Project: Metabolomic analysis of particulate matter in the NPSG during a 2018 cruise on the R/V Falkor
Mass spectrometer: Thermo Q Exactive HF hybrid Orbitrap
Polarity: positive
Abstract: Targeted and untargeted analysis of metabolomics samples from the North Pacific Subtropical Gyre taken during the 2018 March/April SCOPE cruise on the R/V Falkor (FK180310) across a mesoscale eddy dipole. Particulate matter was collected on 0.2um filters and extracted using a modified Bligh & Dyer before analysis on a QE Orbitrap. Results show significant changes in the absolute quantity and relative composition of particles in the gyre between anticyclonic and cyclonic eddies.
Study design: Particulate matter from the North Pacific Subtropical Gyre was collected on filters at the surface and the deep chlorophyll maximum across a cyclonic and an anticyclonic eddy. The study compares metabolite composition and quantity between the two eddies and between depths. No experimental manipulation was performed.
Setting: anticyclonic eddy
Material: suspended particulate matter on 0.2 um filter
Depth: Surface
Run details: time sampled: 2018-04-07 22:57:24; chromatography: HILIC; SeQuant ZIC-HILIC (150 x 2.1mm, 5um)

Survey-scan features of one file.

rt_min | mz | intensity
20.20 | 644.839 | 1.9e5
20.20 | 835.757 | 1.6e5
20.20 | 98.072 | 1.1e5
20.20 | 475.874 | 9.2e4
20.22 | 824.764 | 2.0e5
20.22 | 762.765 | 1.6e5
20.22 | 692.749 | 1.6e5
20.22 | 269.136 | 1.2e5
20.22 | 615.796 | 1.0e5
20.22 | 677.314 | 9.6e4
20.23 | 622.796 | 1.5e5
20.25 | 123.100 | 9.6e4
20.26 | 455.846 | 2.4e5
20.26 | 841.771 | 1.8e5
20.26 | 231.116 | 1.5e5
20.26 | 145.931 | 1.3e5
20.26 | 532.835 | 1.2e5
20.26 | 83.536 | 1.0e5
20.26 | 497.832 | 9.7e4
20.28 | 143.049 | 1.3e5
20.28 | 64.987 | 1.2e5
20.28 | 660.779 | 8.5e4
20.29 | 129.061 | 1.9e5
20.29 | 863.816 | 1.6e5
20.31 | 602.849 | 1.8e5
20.31 | 160.901 | 1.7e5
20.31 | 664.851 | 1.7e5
20.31 | 233.992 | 1.1e5
20.31 | 273.738 | 1.0e5
20.32 | 60.045 | 2.8e5
20.32 | 854.795 | 2.3e5
20.32 | 186.918 | 1.4e5
20.32 | 544.855 | 9.1e4
20.34 | 442.863 | 2.8e5
20.34 | 586.785 | 2.4e5
20.34 | 358.854 | 2.3e5
20.34 | 633.786 | 1.6e5
20.34 | 306.858 | 1.3e5
20.34 | 348.878 | 1.0e5
20.35 | 794.804 | 2.1e5
20.35 | 792.295 | 2.0e5
20.35 | 567.843 | 1.8e5
20.35 | 604.318 | 1.4e5
20.35 | 291.888 | 1.3e5
20.37 | 642.807 | 2.0e5
20.37 | 677.312 | 2.0e5
20.37 | 758.726 | 1.5e5
20.37 | 186.957 | 1.4e5
20.37 | 398.848 | 1.1e5
20.37 | 228.941 | 1.1e5
20.37 | 443.839 | 1.1e5
20.38 | 629.843 | 1.8e5
20.38 | 767.309 | 1.4e5
20.38 | 708.812 | 1.0e5
20.40 | 454.843 | 1.9e5
20.40 | 571.348 | 1.9e5
20.40 | 426.851 | 1.9e5
20.40 | 536.842 | 1.8e5
20.40 | 485.829 | 1.6e5
20.40 | 783.779 | 1.5e5
20.40 | 721.776 | 1.4e5
20.40 | 773.756 | 1.2e5
20.40 | 336.872 | 1.1e5
20.41 | 754.785 | 3.0e5
20.41 | 547.833 | 2.0e5
20.41 | 820.729 | 2.0e5
20.41 | 506.874 | 1.3e5
20.43 | 750.303 | 2.4e5
20.43 | 393.864 | 2.3e5
20.43 | 578.833 | 2.2e5
20.43 | 589.824 | 1.9e5
20.43 | 149.024 | 1.7e5
20.43 | 776.767 | 1.5e5
20.43 | 582.338 | 1.5e5
20.43 | 784.741 | 1.1e5
20.43 | 80.980 | 1.1e5
20.44 | 736.747 | 2.2e5
20.44 | 877.748 | 1.6e5
20.46 | 505.841 | 2.0e5
20.46 | 560.359 | 1.8e5
20.46 | 290.910 | 1.7e5
20.46 | 458.875 | 1.3e5
20.47 | 692.750 | 1.4e5
20.47 | 876.276 | 1.1e5
20.49 | 374.892 | 2.1e5
20.49 | 142.967 | 1.4e5
20.49 | 792.793 | 9.4e4
20.50 | 242.914 | 1.7e5
20.50 | 768.779 | 1.7e5
20.50 | 420.851 | 1.4e5
20.50 | 111.092 | 1.2e5
20.50 | 822.745 | 1.2e5
20.50 | 695.788 | 1.2e5
20.50 | 810.770 | 1.0e5
20.51 | 292.883 | 2.4e5
20.51 | 275.940 | 1.8e5
20.51 | 98.072 | 1.3e5
20.51 | 798.748 | 1.1e5
20.51 | 338.342 | 9.0e4
20.53 | 80.050 | 1.9e5
20.53 | 251.895 | 1.8e5
20.53 | 761.292 | 1.5e5
20.53 | 737.780 | 1.4e5
20.53 | 753.746 | 1.4e5
20.53 | 73.065 | 1.3e5
20.54 | 80.954 | 1.4e5
20.56 | 671.835 | 2.4e5
20.56 | 227.325 | 2.1e5
20.57 | 714.767 | 2.5e5
20.57 | 505.841 | 1.9e5
20.57 | 549.805 | 1.7e5
20.57 | 842.710 | 1.7e5
20.57 | 866.722 | 1.3e5
20.57 | 334.898 | 1.2e5
20.57 | 149.024 | 1.2e5
20.59 | 715.798 | 2.7e5
20.59 | 780.713 | 1.7e5
20.59 | 664.852 | 1.4e5
20.59 | 111.081 | 1.1e5
20.60 | 94.930 | 1.5e5
20.62 | 128.845 | 2.6e5
20.62 | 569.814 | 1.9e5
20.62 | 708.814 | 1.9e5
20.62 | 717.770 | 1.8e5
20.62 | 83.536 | 1.8e5
20.62 | 821.762 | 1.8e5
20.62 | 838.768 | 1.6e5
20.62 | 169.086 | 1.4e5
20.62 | 74.061 | 1.2e5
20.63 | 442.863 | 1.9e5
20.63 | 103.051 | 1.4e5
20.63 | 360.923 | 1.2e5
20.65 | 892.780 | 1.8e5
20.65 | 616.816 | 1.4e5
20.65 | 765.742 | 1.4e5
20.65 | 677.776 | 1.4e5
20.65 | 316.907 | 9.7e4
20.66 | 852.761 | 2.0e5
20.66 | 820.731 | 1.9e5
20.66 | 443.905 | 1.6e5
20.66 | 772.286 | 1.3e5
20.66 | 779.771 | 1.3e5
20.68 | 129.063 | 1.4e5
20.68 | 398.848 | 1.3e5
20.69 | 111.040 | 2.3e5
20.69 | 866.723 | 2.1e5
20.69 | 615.312 | 1.7e5
20.69 | 883.762 | 1.6e5
20.69 | 857.737 | 1.4e5
20.69 | 251.895 | 1.1e5
20.71 | 611.804 | 2.2e5
20.71 | 695.790 | 1.6e5
20.72 | 571.348 | 1.9e5
20.72 | 748.832 | 1.9e5
20.74 | 874.304 | 1.9e5
20.74 | 231.116 | 1.1e5
20.77 | 128.846 | 2.4e5
20.77 | 631.815 | 2.3e5
20.77 | 622.797 | 2.2e5
20.77 | 784.745 | 2.1e5
20.77 | 253.932 | 1.9e5
20.77 | 90.526 | 1.8e5
20.77 | 664.850 | 1.7e5
20.77 | 514.834 | 1.6e5
20.77 | 129.031 | 1.6e5
20.77 | 532.834 | 1.5e5
20.77 | 209.942 | 1.3e5
20.78 | 602.849 | 2.5e5
20.78 | 542.320 | 2.1e5
20.78 | 235.849 | 1.5e5
20.78 | 810.770 | 1.5e5
20.78 | 233.992 | 1.5e5
20.78 | 273.738 | 1.2e5
20.78 | 128.991 | 1.2e5
20.79 | 227.324 | 1.5e5
20.81 | 124.087 | 1.2e5
20.82 | 846.748 | 3.4e5
20.82 | 805.759 | 2.5e5
20.82 | 582.839 | 1.9e5
20.82 | 780.838 | 1.7e5
20.82 | 128.877 | 1.5e5
20.82 | 803.787 | 1.3e5
20.82 | 142.967 | 1.3e5
20.84 | 572.821 | 2.3e5
20.84 | 741.285 | 2.0e5
20.84 | 611.805 | 1.9e5
20.84 | 782.737 | 1.7e5
20.84 | 719.746 | 1.1e5
20.85 | 740.817 | 1.7e5
20.85 | 80.954 | 1.3e5
20.87 | 540.348 | 2.6e5
20.87 | 237.110 | 1.9e5
20.87 | 851.790 | 1.7e5
20.88 | 677.313 | 2.2e5
20.88 | 790.824 | 2.2e5
20.88 | 659.277 | 1.1e5
20.88 | 97.065 | 1.1e5
20.90 | 781.804 | 2.4e5
20.90 | 795.739 | 1.8e5
20.90 | 83.038 | 1.1e5
20.91 | 227.329 | 2.6e5
20.91 | 845.277 | 2.4e5
20.91 | 129.062 | 2.4e5
20.91 | 604.320 | 2.2e5
20.91 | 549.805 | 1.7e5
20.91 | 455.846 | 1.4e5
20.93 | 886.765 | 3.4e5
20.93 | 659.778 | 3.1e5
20.93 | 730.294 | 1.8e5
20.94 | 755.816 | 2.8e5
20.94 | 73.532 | 2.8e5
20.94 | 761.795 | 2.6e5
20.94 | 772.285 | 1.7e5
20.94 | 498.357 | 1.4e5
20.94 | 124.004 | 1.4e5
20.94 | 360.923 | 1.3e5
20.94 | 215.093 | 1.1e5
20.96 | 895.785 | 2.7e5
20.96 | 834.786 | 1.3e5
20.97 | 866.724 | 2.5e5
20.97 | 792.795 | 2.1e5
20.97 | 103.051 | 2.1e5
20.97 | 96.958 | 1.7e5
20.97 | 710.284 | 1.6e5
20.97 | 94.930 | 1.4e5
20.99 | 624.831 | 2.3e5
20.99 | 529.357 | 2.1e5
20.99 | 447.349 | 1.7e5
20.99 | 532.835 | 1.6e5
20.99 | 586.785 | 1.4e5
20.99 | 83.536 | 1.3e5
20.99 | 152.071 | 1.3e5
21.00 | 606.295 | 1.8e5
21.00 | 758.730 | 1.4e5
21.00 | 334.865 | 1.2e5
21.01 | 848.720 | 3.2e5
21.01 | 114.559 | 2.2e5
21.03 | 589.825 | 3.5e5
21.03 | 637.796 | 3.0e5
21.03 | 832.314 | 2.6e5
21.03 | 506.874 | 2.1e5
21.03 | 594.832 | 2.1e5
21.03 | 235.849 | 1.6e5
21.03 | 888.739 | 1.6e5
21.03 | 233.992 | 1.5e5
21.03 | 743.758 | 1.2e5
21.04 | 854.796 | 3.5e5
21.04 | 792.295 | 3.3e5
21.04 | 560.358 | 2.8e5
21.04 | 666.822 | 2.2e5
21.04 | 668.296 | 1.8e5
21.04 | 358.854 | 1.6e5
21.06 | 102.975 | 3.2e5
21.06 | 227.325 | 2.5e5
21.06 | 765.742 | 1.5e5
21.06 | 653.797 | 1.5e5
21.07 | 699.797 | 3.4e5
21.07 | 475.875 | 2.0e5
21.07 | 626.303 | 1.9e5
21.07 | 772.286 | 1.9e5
21.07 | 455.846 | 1.1e5
21.09 | 572.852 | 3.4e5
21.09 | 877.747 | 3.0e5
21.09 | 731.762 | 2.2e5
21.09 | 562.330 | 2.1e5
21.09 | 678.816 | 2.1e5
21.09 | 740.817 | 1.8e5
21.09 | 128.877 | 1.6e5
21.09 | 580.367 | 1.6e5
21.09 | 128.817 | 1.3e5
21.10 | 130.134 | 3.0e5
21.10 | 129.062 | 2.3e5
21.10 | 537.875 | 2.2e5
21.10 | 726.789 | 2.0e5
21.10 | 531.815 | 1.6e5
21.12 | 719.304 | 2.9e5
21.12 | 784.744 | 2.3e5
21.12 | 863.815 | 2.1e5
21.12 | 421.871 | 1.6e5
21.12 | 822.745 | 1.4e5
21.12 | 505.841 | 1.3e5
21.13 | 438.865 | 1.7e5
21.13 | 374.892 | 1.3e5
21.13 | 82.027 | 1.2e5
21.15 | 697.823 | 3.3e5
21.15 | 612.869 | 3.2e5
21.15 | 761.294 | 2.6e5
21.15 | 560.859 | 1.8e5
21.16 | 624.331 | 2.7e5
21.16 | 874.305 | 2.5e5
21.16 | 865.786 | 2.4e5
21.16 | 803.285 | 2.1e5
21.16 | 64.987 | 2.0e5
21.18 | 598.843 | 2.8e5
21.18 | 721.778 | 2.4e5
21.18 | 646.311 | 2.0e5
21.18 | 660.780 | 1.8e5
21.18 | 635.823 | 1.6e5
21.18 | 551.338 | 1.5e5
21.18 | 747.797 | 1.5e5
21.18 | 161.999 | 1.2e5
21.19 | 644.841 | 3.5e5
21.19 | 102.034 | 3.4e5
21.19 | 700.766 | 3.4e5
21.19 | 613.339 | 3.3e5
21.19 | 531.834 | 3.1e5
21.19 | 554.816 | 3.0e5
21.19 | 145.980 | 2.2e5
21.19 | 463.899 | 1.8e5
21.21 | 748.832 | 3.2e5
21.21 | 602.849 | 2.8e5
21.21 | 248.931 | 2.5e5
21.21 | 834.784 | 2.4e5
21.21 | 814.277 | 2.3e5
21.21 | 413.874 | 1.7e5
21.21 | 794.268 | 1.4e5
21.21 | 736.308 | 1.4e5
21.21 | 425.854 | 1.4e5
21.22 | 750.304 | 3.0e5
21.22 | 510.852 | 2.8e5
21.22 | 795.739 | 2.2e5
21.22 | 760.326 | 1.8e5
21.22 | 881.791 | 1.7e5
21.23 | 444.855 | 2.6e5
21.23 | 635.322 | 2.1e5
21.23 | 710.285 | 1.3e5
21.25 | 857.739 | 2.8e5
21.25 | 186.957 | 2.2e5
21.26 | 171.099 | 3.2e5
21.26 | 582.339 | 2.9e5
21.26 | 455.865 | 2.8e5
21.26 | 696.853 | 2.7e5
21.26 | 593.330 | 2.3e5
21.26 | 753.747 | 2.1e5
21.26 | 525.899 | 1.8e5
21.28 | 708.313 | 3.2e5
21.28 | 94.547 | 3.0e5
21.28 | 656.834 | 3.0e5
21.28 | 401.899 | 2.5e5
21.28 | 463.873 | 2.1e5
21.28 | 783.778 | 2.1e5
21.28 | 700.798 | 1.5e5
21.29 | 876.277 | 2.6e5
21.29 | 569.814 | 2.2e5
21.29 | 616.817 | 1.9e5
21.29 | 386.888 | 1.8e5
21.29 | 809.800 | 1.6e5
21.31 | 571.348 | 3.6e5
21.31 | 647.781 | 3.0e5
21.31 | 664.789 | 2.7e5
21.31 | 730.294 | 2.0e5
21.31 | 275.940 | 2.0e5
21.31 | 580.367 | 1.7e5
21.31 | 537.875 | 1.6e5
21.32 | 90.526 | 2.0e5
21.32 | 832.815 | 1.8e5
21.32 | 209.942 | 1.6e5
21.32 | 638.799 | 1.2e5
21.34 | 334.865 | 1.4e5
21.35 | 827.739 | 2.1e5
21.35 | 443.904 | 1.3e5
21.35 | 142.967 | 1.3e5
21.37 | 613.840 | 2.1e5
21.37 | 166.065 | 1.8e5
21.37 | 536.843 | 1.7e5
21.37 | 752.277 | 1.7e5
21.37 | 426.851 | 1.3e5
21.37 | 657.802 | 1.2e5
21.38 | 757.789 | 3.6e5
21.38 | 90.977 | 3.5e5
21.38 | 790.323 | 3.5e5
21.38 | 196.941 | 2.1e5
21.38 | 136.950 | 2.0e5
21.38 | 863.817 | 2.0e5
21.38 | 531.816 | 1.9e5
21.38 | 822.746 | 1.6e5
21.38 | 266.929 | 1.5e5
21.40 | 717.772 | 1.5e5
21.40 | 544.830 | 1.4e5
21.41 | 726.789 | 2.7e5
21.41 | 768.780 | 2.7e5
21.41 | 802.819 | 2.2e5
21.41 | 646.311 | 2.0e5
21.41 | 420.851 | 1.7e5
21.41 | 624.830 | 1.7e5
21.41 | 780.838 | 1.6e5
21.41 | 743.759 | 1.4e5
21.43 | 715.798 | 3.1e5
21.43 | 227.325 | 2.4e5
21.43 | 675.780 | 1.9e5
21.43 | 767.309 | 1.9e5
21.44 | 622.798 | 2.5e5
21.44 | 145.931 | 2.3e5
21.44 | 820.730 | 2.2e5
21.44 | 782.737 | 2.0e5
21.44 | 315.907 | 2.0e5
21.44 | 80.954 | 2.0e5
21.44 | 820.291 | 1.8e5
21.44 | 708.754 | 1.7e5
21.44 | 765.742 | 1.5e5
